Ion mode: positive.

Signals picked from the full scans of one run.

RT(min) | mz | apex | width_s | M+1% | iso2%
0.08 | 151.076 | 3.0e0 | 9 | - | -
0.14 | 137.963 | 3.2e1 | 36 | - | -
0.14 | 101.507 | 1.4e1 | 6 | - | -
0.14 | 252.853 | 6.1e0 | 9 | - | -
0.17 | 110.977 | 1.5e1 | 10 | - | -
0.17 | 102.096 | 4.1e0 | 7 | - | -
0.19 | 382.836 | 1.6e1 | 4 | - | -
0.19 | 306.889 | 1.4e1 | 12 | - | -
0.19 | 155.966 | 8.1e0 | 7 | - | -
0.19 | 127.971 | 4.9e0 | 8 | - | -
0.20 | 272.874 | 1.0e1 | 11 | - | -
0.20 | 220.438 | 3.0e0 | 7 | - | -
0.22 | 146.958 | 2.5e1 | 32 | - | -
0.22 | 116.957 | 2.2e1 | 7 | - | -
0.22 | 112.955 | 1.4e1 | 17 | - | -
0.22 | 155.970 | 1.4e1 | 13 | - | -
0.22 | 188.976 | 1.3e1 | 11 | - | -
0.24 | 113.940 | 9.1e0 | 9 | - | -
0.26 | 388.844 | 9.1e0 | 5 | - | -
0.26 | 165.983 | 6.1e0 | 17 | - | -
0.27 | 142.957 | 1.9e1 | 5 | - | -
0.27 | 410.780 | 1.0e1 | 10 | - | -
0.27 | 109.963 | 6.1e0 | 8 | - | -
0.29 | 383.829 | 1.7e1 | 9 | - | -
0.29 | 435.755 | 8.5e0 | 9 | - | -
0.29 | 101.097 | 7.1e0 | 10 | - | -
0.29 | 448.755 | 6.1e0 | 5 | - | -
0.29 | 551.672 | 5.1e0 | 8 | - | -
0.29 | 688.674 | 3.0e0 | 7 | - | -
0.31 | 128.029 | 1.0e1 | 6 | - | -
0.31 | 345.816 | 9.1e0 | 7 | - | -
0.31 | 403.735 | 9.1e0 | 9 | - | -
0.31 | 102.945 | 6.1e0 | 8 | - | -
0.31 | 220.434 | 5.1e0 | 10 | - | -
0.31 | 211.425 | 5.1e0 | 10 | - | -
0.31 | 127.967 | 4.6e0 | 10 | - | -
0.32 | 182.958 | 3.0e1 | 14 | - | -
0.32 | 110.975 | 1.6e1 | 17 | - | -
0.32 | 441.756 | 8.1e0 | 10 | - | -
0.32 | 610.632 | 8.1e0 | 12 | - | -
0.32 | 313.904 | 7.1e0 | 10 | - | -
0.34 | 195.911 | 1.3e1 | 9 | - | -
0.34 | 101.097 | 7.1e0 | 10 | - | -
0.36 | 182.965 | 3.8e1 | 6 | - | -
0.36 | 223.063 | 2.1e1 | 21 | - | -
0.36 | 380.832 | 1.5e1 | 7 | - | -
0.36 | 178.991 | 1.3e1 | 13 | - | -
0.36 | 208.935 | 6.2e0 | 17 | - | -
0.39 | 101.009 | 6.8e0 | 17 | - | -
0.39 | 201.007 | 5.1e0 | 8 | - | -
0.41 | 100.012 | 1.0e1 | 9 | - | -
0.41 | 102.962 | 1.0e1 | 9 | - | -
0.43 | 297.084 | 4.2e1 | 5 | - | -
0.43 | 138.974 | 2.9e1 | 23 | - | -
0.43 | 187.981 | 1.6e1 | 20 | - | -
0.43 | 124.956 | 1.5e1 | 19 | - | -
0.44 | 313.895 | 7.1e0 | 9 | - | -
0.46 | 144.962 | 3.6e1 | 13 | - | -
0.46 | 117.957 | 3.4e1 | 14 | - | -
0.46 | 110.980 | 9.6e0 | 8 | - | -
0.46 | 158.003 | 8.1e0 | 9 | - | -
0.46 | 133.932 | 4.1e0 | 8 | - | -
0.48 | 248.856 | 7.1e0 | 7 | - | -
0.49 | 339.808 | 9.1e0 | 5 | - | -
0.49 | 153.125 | 8.1e0 | 16 | - | -
0.51 | 108.959 | 1.4e1 | 11 | - | -
0.51 | 118.959 | 6.9e0 | 7 | - | -
0.53 | 113.964 | 2.0e1 | 18 | - | -
0.53 | 405.763 | 8.1e0 | 5 | - | -
0.53 | 342.816 | 7.1e0 | 11 | - | -
0.54 | 155.971 | 1.2e1 | 10 | - | -
0.54 | 381.842 | 1.1e1 | 12 | - | -
0.54 | 183.966 | 9.1e0 | 9 | - | -
0.56 | 484.741 | 7.1e0 | 5 | - | -
0.58 | 112.959 | 1.6e1 | 7 | - | -
0.58 | 304.853 | 1.2e1 | 13 | - | -
0.58 | 133.975 | 1.0e1 | 14 | - | -
0.58 | 388.852 | 8.1e0 | 8 | - | -
0.60 | 163.970 | 1.1e1 | 10 | - | -
0.60 | 262.874 | 8.1e0 | 8 | - | -
0.60 | 153.955 | 6.1e0 | 6 | - | -
0.61 | 117.934 | 1.3e1 | 8 | - | -
0.61 | 383.845 | 1.0e1 | 7 | - | -
0.63 | 147.951 | 3.6e1 | 27 | - | -
0.63 | 178.993 | 1.4e1 | 9 | - | -
0.63 | 128.031 | 1.0e1 | 7 | - | -
0.63 | 433.736 | 5.1e0 | 9 | - | -
0.63 | 224.064 | 4.1e0 | 6 | - | -
0.65 | 385.833 | 1.3e1 | 6 | - | -
0.65 | 112.954 | 9.4e0 | 6 | - | -
0.65 | 223.994 | 8.1e0 | 8 | - | -
0.66 | 138.978 | 2.8e1 | 4 | - | -
0.66 | 281.047 | 2.1e1 | 9 | - | -
0.66 | 382.841 | 2.0e1 | 16 | - | -
0.66 | 100.963 | 2.0e1 | 11 | - | -
0.66 | 100.010 | 1.2e1 | 6 | - | -
0.73 | 129.140 | 4.2e1 | 6 | - | -
0.75 | 127.025 | 4.0e1 | 4 | - | -
0.90 | 516.995 | 3.3e1 | 4 | - | -
0.97 | 462.180 | 2.8e1 | 6 | - | -
1.04 | 690.030 | 4.1e1 | 7 | - | -
1.04 | 119.089 | 3.1e1 | 4 | - | -
1.05 | 415.003 | 3.1e1 | 12 | - | -
1.07 | 705.021 | 4.0e1 | 8 | - | -
1.07 | 626.993 | 3.4e1 | 4 | - | -
1.07 | 596.055 | 2.3e1 | 10 | - | -
1.07 | 340.995 | 2.3e1 | 11 | - | -
1.07 | 349.993 | 1.8e1 | 9 | - | -
1.09 | 187.979 | 3.3e1 | 9 | - | -
1.09 | 319.976 | 2.5e1 | 7 | - | -
1.09 | 948.035 | 2.4e1 | 5 | - | -
1.09 | 338.968 | 2.4e1 | 7 | - | -
1.09 | 161.044 | 2.0e1 | 13 | - | -
1.11 | 229.954 | 3.8e1 | 6 | - | -
1.11 | 140.993 | 2.8e1 | 8 | - | -
1.11 | 416.006 | 2.3e1 | 8 | - | -
1.11 | 223.067 | 1.5e1 | 11 | - | -
1.12 | 469.008 | 3.2e1 | 8 | - | -
1.12 | 294.963 | 2.8e1 | 10 | - | -
1.12 | 288.919 | 2.6e1 | 11 | - | -
1.12 | 452.849 | 2.5e1 | 5 | - | -
1.12 | 389.977 | 2.5e1 | 9 | - | -
1.12 | 450.951 | 2.3e1 | 8 | - | -
1.12 | 490.962 | 2.1e1 | 7 | - | -
1.12 | 480.967 | 1.6e1 | 7 | - | -
1.12 | 693.005 | 1.4e1 | 7 | - | -
1.14 | 631.973 | 3.7e1 | 9 | - | -
1.14 | 613.987 | 3.6e1 | 4 | - | -
1.14 | 250.971 | 2.5e1 | 6 | - | -
1.14 | 331.929 | 2.5e1 | 7 | - | -
1.14 | 278.966 | 2.4e1 | 8 | - | -
1.14 | 645.164 | 2.0e1 | 7 | - | -
1.14 | 919.003 | 1.8e1 | 8 | - | -
1.14 | 213.949 | 1.7e1 | 10 | - | -
1.14 | 190.948 | 1.5e1 | 10 | - | -
1.14 | 175.022 | 1.1e1 | 7 | - | -
1.16 | 366.972 | 4.2e1 | 9 | - | -
1.16 | 317.965 | 3.7e1 | 10 | - | -
1.16 | 143.033 | 3.2e1 | 27 | - | -
1.16 | 169.974 | 2.9e1 | 10 | - | -
1.16 | 364.962 | 2.7e1 | 9 | - | -
1.16 | 450.854 | 2.0e1 | 6 | - | -
1.17 | 458.003 | 3.8e1 | 15 | - | -
1.17 | 467.973 | 3.5e1 | 14 | - | -
1.17 | 387.983 | 3.5e1 | 12 | - | -
1.17 | 545.035 | 3.1e1 | 8 | - | -
1.17 | 385.023 | 2.9e1 | 11 | - | -
1.17 | 408.999 | 2.6e1 | 11 | - | -
1.17 | 429.013 | 2.3e1 | 5 | - | -
1.17 | 466.959 | 2.3e1 | 6 | - | -
1.17 | 685.053 | 1.7e1 | 14 | - | -
1.19 | 387.976 | 4.4e1 | 10 | - | -
1.19 | 460.008 | 4.2e1 | 8 | - | -
1.19 | 465.972 | 4.2e1 | 13 | - | -
1.19 | 275.999 | 3.7e1 | 16 | - | -
1.19 | 734.030 | 3.4e1 | 10 | - | -
1.19 | 469.975 | 2.7e1 | 9 | - | -
1.19 | 308.973 | 2.6e1 | 16 | - | -
1.21 | 932.009 | 3.8e1 | 8 | - | -
1.21 | 532.970 | 3.8e1 | 11 | - | -
1.21 | 697.005 | 3.5e1 | 8 | - | -
1.21 | 177.041 | 2.6e1 | 11 | - | -
1.21 | 591.930 | 2.2e1 | 9 | - | -
1.21 | 663.903 | 1.7e1 | 11 | - | -
1.22 | 972.972 | 3.1e1 | 11 | - | -
1.22 | 699.009 | 2.1e1 | 9 | - | -
1.22 | 797.133 | 1.8e1 | 8 | - | -
1.22 | 323.929 | 1.6e1 | 8 | - | -
1.22 | 140.956 | 1.1e1 | 15 | - | -
1.24 | 486.973 | 2.6e1 | 8 | - | -
1.24 | 468.994 | 2.3e1 | 10 | - | -
1.24 | 776.056 | 1.2e1 | 7 | - | -
1.26 | 186.978 | 3.2e1 | 9 | - | -
1.26 | 536.889 | 1.1e1 | 4 | - | -
1.28 | 141.959 | 4.3e1 | 6 | - | -
1.28 | 243.974 | 3.0e1 | 14 | - | -
1.28 | 698.006 | 2.5e1 | 10 | - | -
1.28 | 838.062 | 2.4e1 | 9 | - | -
1.33 | 115.040 | 4.3e1 | 4 | - | -
1.34 | 697.003 | 3.9e1 | 10 | - | -
1.34 | 340.997 | 2.4e1 | 11 | - | -
1.36 | 733.048 | 3.9e1 | 7 | - | -
1.36 | 716.022 | 2.9e1 | 10 | - | -
1.36 | 342.992 | 1.7e1 | 10 | - | -
1.38 | 639.019 | 2.1e1 | 7 | - | -
1.38 | 409.011 | 1.9e1 | 7 | - | -
1.38 | 154.964 | 1.7e1 | 15 | - | -
1.39 | 115.963 | 3.3e1 | 7 | - | -
1.39 | 139.989 | 2.9e1 | 18 | - | -
1.39 | 251.968 | 2.7e1 | 11 | - | -
1.39 | 117.961 | 2.4e1 | 8 | - | -
1.39 | 187.981 | 1.7e1 | 9 | - | -
1.41 | 416.012 | 2.9e1 | 26 | - | -
1.41 | 454.987 | 2.9e1 | 6 | - | -
1.41 | 490.976 | 2.1e1 | 12 | - | -
1.41 | 492.977 | 2.0e1 | 5 | - | -
1.43 | 412.007 | 2.4e1 | 4 | - | -
1.43 | 100.507 | 1.5e1 | 16 | - | -
1.45 | 162.024 | 3.9e1 | 7 | - | -
1.45 | 186.981 | 2.9e1 | 8 | - | -
